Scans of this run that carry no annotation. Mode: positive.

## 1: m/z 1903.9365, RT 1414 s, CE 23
1701.4824 [86],
1304.5684 [92],
780.4419 [89],
417.3443 [79],
327.5026 [76],
299.1804 [100],
240.6298 [97],
220.0276 [83],
208.0593 [80],
170.2925 [72]

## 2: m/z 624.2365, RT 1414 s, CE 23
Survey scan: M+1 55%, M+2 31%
430.8996 [66],
366.6822 [58],
295.1024 [62],
246.7440 [58],
239.0954 [100],
221.0842 [60],
207.0869 [49],
134.0372 [54],
87.9966 [53],
80.9480 [75]

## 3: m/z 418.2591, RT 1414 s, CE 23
178.5082 [87],
137.5682 [94],
126.6563 [88],
101.0328 [98],
99.9933 [100],
77.3405 [92],
66.0072 [75],
62.5073 [85],
58.3543 [89],
56.5607 [88]

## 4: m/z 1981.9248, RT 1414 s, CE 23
1302.2407 [100],
1219.9347 [74],
946.8489 [84],
877.3691 [96],
790.6448 [83],
633.9153 [83],
580.0100 [86],
571.9976 [73],
355.9208 [92],
177.9583 [79]

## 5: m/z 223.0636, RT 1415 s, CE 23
223.0635 [100],
215.0986 [10],
187.9743 [10],
130.9931 [9],
68.0796 [9]

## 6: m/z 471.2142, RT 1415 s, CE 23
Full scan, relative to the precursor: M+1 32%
471.2156 [100],
429.8886 [21],
218.2615 [17],
174.1283 [21],
123.1180 [21],
59.0333 [18]

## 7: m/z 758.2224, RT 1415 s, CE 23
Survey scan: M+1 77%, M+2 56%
758.2253 [8],
503.1073 [54],
430.0907 [6],
429.0882 [55],
415.0366 [40],
384.1827 [5],
359.0285 [43],
355.0696 [38],
341.0200 [6],
299.0617 [100],
295.1034 [5],
281.0510 [29],
239.0945 [19],
225.0437 [9],
221.0843 [17],
167.0556 [10],
149.0451 [10]

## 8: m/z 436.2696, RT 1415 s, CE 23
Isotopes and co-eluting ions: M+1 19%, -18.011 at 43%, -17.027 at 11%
267.7115 [86],
242.0850 [74],
236.9652 [73],
211.1234 [79],
148.0902 [91],
146.1309 [100],
87.9650 [78]

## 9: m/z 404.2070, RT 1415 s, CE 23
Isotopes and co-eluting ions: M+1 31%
385.7157 [91],
377.3592 [86],
376.9561 [97],
341.2494 [98],
321.8380 [97],
152.0199 [100],
95.9543 [98],
87.0223 [93],
67.8924 [90],
61.8857 [84],
58.0404 [88],
55.8995 [99]

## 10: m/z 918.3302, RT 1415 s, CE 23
503.7708 [92],
455.9603 [99],
325.1147 [100],
308.0212 [94],
269.1798 [98],
183.1224 [89]

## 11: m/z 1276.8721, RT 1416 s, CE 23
980.5410 [80],
944.5538 [81],
841.9985 [100],
658.1089 [65],
381.0073 [72],
350.7809 [75],
216.2218 [74],
141.9783 [65]

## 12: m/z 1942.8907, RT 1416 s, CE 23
1597.9581 [87],
387.0556 [100],
296.5000 [78],
257.1319 [79]

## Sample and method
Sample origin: Homo sapiens
Acquired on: Thermo Orbitrap Exploris 240
Strain: HFF-hTERT fibroblasts
Time: 72 hours post infection
Treatment: mock infection
Material: cultured fibroblast cells
This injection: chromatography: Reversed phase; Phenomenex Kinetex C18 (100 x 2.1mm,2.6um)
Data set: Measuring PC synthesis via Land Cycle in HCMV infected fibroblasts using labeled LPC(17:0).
